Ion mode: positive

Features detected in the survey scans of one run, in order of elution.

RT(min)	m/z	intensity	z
8.49	693.490	1.0e4	1
8.50	644.508	2.2e4	1
8.50	649.464	1.6e4	1
8.51	284.296	2.3e4	-
8.51	312.326	1.2e4	-
8.51	280.096	8.2e3	-
8.51	167.991	6.6e3	-
8.51	382.315	4.4e3	-
8.52	605.437	2.7e4	1
8.52	600.482	2.3e4	1
8.52	236.073	6.4e3	1
8.52	561.412	3.1e4	1
8.52	517.386	2.0e4	1
8.52	556.457	1.8e4	1
8.52	473.361	7.4e3	1
8.52	512.428	6.7e3	1
8.52	471.332	4.0e3	-
8.53	584.487	5.3e3	1
8.53	540.461	4.8e3	1
8.55	229.139	9.4e3	-
8.57	236.070	5.8e3	-
8.59	354.284	5.0e3	-
8.59	413.474	1.1e4	-
8.59	261.133	6.5e3	-
8.60	149.022	1.1e4	-
8.60	429.239	4.4e3	1
8.62	229.139	8.5e3	-
8.62	788.618	7.2e3	-
8.65	261.130	6.2e3	-
8.65	248.055	4.6e3	-
8.65	754.533	2.0e4	1
8.65	401.343	1.0e4	1
8.66	234.040	2.0e4	-
8.66	459.302	6.5e3	1
8.67	220.023	5.9e3	-
8.68	550.627	7.0e3	1
8.70	220.026	5.5e3	-
8.71	229.142	7.2e3	-
8.75	220.023	5.9e3	-
8.75	321.315	2.9e4	1
8.75	338.673	2.0e4	1
8.75	303.303	5.0e3	1
8.81	236.073	3.8e3	-
8.84	312.325	1.0e4	1
8.91	520.508	5.5e3	1
8.94	220.026	5.0e3	-
8.94	808.579	7.0e3	-
8.95	248.055	3.9e3	-
9.00	332.332	1.6e4	-
9.00	312.328	1.3e4	-
9.00	141.000	7.6e3	-
9.00	502.336	5.9e3	-
9.00	280.095	5.7e3	-
9.01	359.237	4.3e3	-
9.01	236.070	4.1e3	-
9.02	760.581	3.2e4	-
9.02	147.931	1.7e4	-
9.04	220.023	4.8e3	-
9.10	261.133	4.2e3	-
9.21	217.104	5.4e3	-
9.22	783.571	4.0e3	-
9.22	220.026	4.8e3	1
9.29	783.568	4.1e3	-
9.36	810.593	3.9e3	-
9.36	149.931	1.6e4	-
9.37	783.564	4.1e3	-
9.46	279.092	7.6e3	-
9.46	429.371	7.1e3	1
9.46	217.104	7.0e3	-
9.50	284.296	2.2e4	-
9.50	332.334	1.7e4	-
9.50	141.000	1.0e4	-
9.50	310.311	8.7e3	-
9.50	316.933	8.0e3	-
9.50	167.993	6.1e3	-
9.50	280.096	5.9e3	-
9.50	375.211	4.5e3	-
9.51	759.559	5.2e3	-
9.51	158.026	4.1e3	-
9.52	229.139	7.6e3	-
9.52	109.075	5.9e3	-
9.52	220.023	5.6e3	-
9.54	229.142	6.9e3	-
9.56	166.105	6.1e3	-
9.59	166.101	5.8e3	-
9.64	261.130	7.6e3	-
9.65	229.142	6.4e3	-
9.65	810.594	6.7e3	-
9.67	185.111	5.2e3	-
9.70	236.070	4.8e3	-
9.74	809.582	4.2e3	-
9.75	429.370	4.2e3	1
9.76	220.026	5.2e3	-
9.80	236.073	3.9e3	-
9.82	783.573	4.5e3	-
9.88	236.070	4.5e3	-
9.92	220.023	5.0e3	-
9.96	236.070	4.8e3	-
10.00	209.202	2.3e4	-
10.00	332.334	1.8e4	-
10.00	212.066	1.4e4	-
10.00	310.312	1.1e4	-
10.00	77.037	9.7e3	-
10.00	338.341	9.2e3	-
10.00	140.999	8.2e3	-
10.00	132.053	6.6e3	-
10.00	167.993	6.4e3	-
10.01	229.139	8.1e3	-
10.01	236.073	5.8e3	-
10.03	359.235	4.5e3	-
10.05	788.606	4.0e3	-
10.05	217.101	8.0e3	-
10.06	248.055	3.9e3	-
10.10	236.070	5.6e3	-
10.11	405.256	8.5e3	-
10.14	123.091	1.3e4	-
10.15	558.483	4.9e3	1
10.16	620.435	4.0e3	-
10.16	518.493	4.1e3	-
10.20	229.139	8.1e3	-
10.32	185.111	6.7e3	-
10.41	236.070	6.3e3	-
10.45	488.357	3.8e3	-
10.46	137.106	3.9e3	-
10.47	220.023	5.8e3	1
10.48	220.026	5.2e3	-
10.50	138.102	9.2e3	-
10.50	284.297	2.6e4	-
10.50	370.353	6.8e3	-
10.50	100.110	4.7e3	-
10.51	111.091	1.3e4	1
10.51	150.101	6.2e3	-
10.52	125.084	2.4e4	-
10.53	97.074	8.1e3	-
10.53	149.081	5.2e3	-
10.56	102.127	3.0e4	-
10.57	185.113	9.8e3	-
10.58	149.930	1.4e4	-
10.58	218.148	7.3e3	-
10.58	254.138	6.0e3	-
10.58	425.214	5.8e3	1
10.58	106.059	3.0e4	-
10.58	147.982	2.9e4	-
10.58	118.121	2.8e4	-
10.58	669.418	2.6e4	1
10.58	361.234	2.1e4	1
10.58	359.239	1.8e4	-
10.58	145.263	1.7e4	-
10.58	121.965	1.4e4	-
10.58	217.104	1.4e4	-
10.58	713.444	1.3e4	1
10.58	166.105	1.2e4	-
10.58	463.217	9.3e3	-
10.58	123.963	7.3e3	-
10.58	301.076	7.0e3	-
10.58	189.112	6.6e3	-
10.58	441.235	6.2e3	-
10.58	326.876	5.6e3	-
10.58	437.198	5.5e3	1
10.58	204.122	4.1e3	-
10.59	165.112	2.9e4	-
10.59	158.963	2.5e4	-
10.59	148.085	1.3e4	-
10.59	110.071	6.1e3	-
10.59	207.123	5.0e3	-
10.59	162.101	4.6e3	-
10.59	191.128	4.4e3	-
10.59	261.130	3.0e4	-
10.59	305.156	2.8e4	-
10.59	896.542	2.7e4	1
10.59	880.582	9.3e3	-
10.60	912.525	2.7e4	-
10.60	749.515	2.0e4	-
10.60	858.592	1.4e4	-
10.60	818.590	1.1e4	-
10.60	856.573	1.1e4	-
10.60	721.471	9.9e3	-
10.60	922.559	7.6e3	-
10.60	859.614	5.7e3	-
10.60	764.058	3.3e4	1
10.60	198.939	2.9e4	-
10.60	273.917	2.4e4	-
10.60	494.810	2.1e4	-
10.60	728.523	2.1e4	-
10.60	750.040	2.1e4	-
10.60	385.902	1.8e4	-
10.60	723.048	1.7e4	-
10.60	722.521	1.6e4	-
10.60	753.543	1.6e4	-
10.60	772.062	1.5e4	1
10.60	785.068	1.4e4	-
10.60	422.759	1.3e4	2
10.60	740.532	1.2e4	-
10.60	744.061	1.0e4	-
10.60	529.729	9.8e3	-
10.60	777.062	9.5e3	1
10.60	894.545	9.0e3	-
10.60	860.621	8.8e3	-
10.60	599.496	7.3e3	-
10.60	868.537	7.0e3	-
